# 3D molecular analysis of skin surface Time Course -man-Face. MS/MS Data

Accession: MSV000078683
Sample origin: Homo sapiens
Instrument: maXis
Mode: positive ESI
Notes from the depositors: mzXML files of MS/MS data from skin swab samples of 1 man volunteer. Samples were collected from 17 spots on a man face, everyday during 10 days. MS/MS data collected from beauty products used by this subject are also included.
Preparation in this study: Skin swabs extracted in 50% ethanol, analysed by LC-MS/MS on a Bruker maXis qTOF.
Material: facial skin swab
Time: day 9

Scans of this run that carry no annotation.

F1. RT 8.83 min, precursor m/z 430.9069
# m/z intensité
105.072 8
124.038 11
126.048 8
137.105 13
147.082 7
158.969 11
182.109 11
184.886 8
226.950 100
228.953 8
239.766 8
294.945 8
320.870 10
429.374 38

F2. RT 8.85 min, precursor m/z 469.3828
# m/z intensité
200.955 9
219.126 8
335.224 8
353.812 8
381.035 15
401.896 8
403.310 9
419.236 8
435.181 12
453.671 9
466.314 8
466.774 10
466.834 10
469.387 100

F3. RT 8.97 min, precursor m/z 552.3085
# m/z intensité
111.084 10
142.938 79
147.108 15
215.196 11
450.742 10
454.527 9
511.283 100
512.281 46
513.282 13
529.290 36
530.303 9
549.845 10
550.389 12
550.611 13

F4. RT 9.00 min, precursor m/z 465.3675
# m/z intensité
170.207 2
248.231 6
253.217 4
300.001 1
310.951 5
395.284 8
395.882 5
431.497 7
448.075 7
463.156 6
463.349 6
465.370 100

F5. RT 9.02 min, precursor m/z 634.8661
# m/z intensité
122.864 27
158.967 73
160.970 27
226.953 70
362.925 100
366.906 28
406.442 29
430.911 100
498.902 34
590.689 34
614.733 31
615.074 28
631.411 31
633.073 36

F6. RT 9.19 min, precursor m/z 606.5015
# m/z intensité
185.140 60
272.721 71
301.219 50
330.239 70
362.929 52
454.786 51
563.391 48
569.487 64
572.407 60
603.421 100
604.477 89
604.653 74
604.720 64
606.503 77

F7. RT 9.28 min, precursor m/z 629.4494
# m/z intensité
214.146 41
226.949 86
230.921 47
231.201 43
243.174 100
272.195 91
301.203 42
302.703 41
312.294 51
455.249 55
584.707 43
585.034 63
627.479 59
627.730 43

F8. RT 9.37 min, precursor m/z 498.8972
# m/z intensité
214.123 9
216.919 10
226.951 100
243.945 11
294.935 16
313.293 10
315.025 10
362.930 54
396.148 10
430.905 39
433.170 9
463.354 8
496.326 10
496.521 8

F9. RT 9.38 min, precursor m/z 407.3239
# m/z intensité
149.097 65
199.232 77
205.227 10
226.943 79
251.166 100
270.985 90
294.928 75
299.748 29
339.054 73
376.152 33
405.173 71

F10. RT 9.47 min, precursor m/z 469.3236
# m/z intensité
97.879 55
227.930 28
249.161 95
268.964 88
299.202 88
372.401 12
398.242 88
429.355 85
443.897 88
461.410 90
466.383 70
466.516 83
467.295 100

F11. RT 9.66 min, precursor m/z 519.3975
# m/z intensité
90.978 78
107.966 76
208.073 57
211.860 82
294.931 45
362.926 84
363.916 41
385.040 49
386.220 100
431.924 67
504.438 57
516.250 59
516.449 98
517.366 82

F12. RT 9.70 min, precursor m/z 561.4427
# m/z intensité
153.082 47
281.296 58
282.288 71
353.876 48
354.889 69
358.907 42
362.922 42
381.136 51
406.225 46
416.316 41
503.321 40
558.414 42
559.362 42
559.399 100

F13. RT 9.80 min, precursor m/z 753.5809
# m/z intensité
114.860 24
142.940 17
164.079 17
226.951 24
252.888 20
289.109 17
363.935 17
430.915 30
550.938 17
558.885 18
729.595 19
750.854 30
751.634 24
753.585 100

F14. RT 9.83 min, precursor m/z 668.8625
# m/z intensité
121.071 33
158.966 72
226.950 100
362.926 35
370.078 38
384.388 45
498.909 98
499.898 34
600.456 33
601.449 32
623.386 36
634.865 34
665.411 44
667.085 44
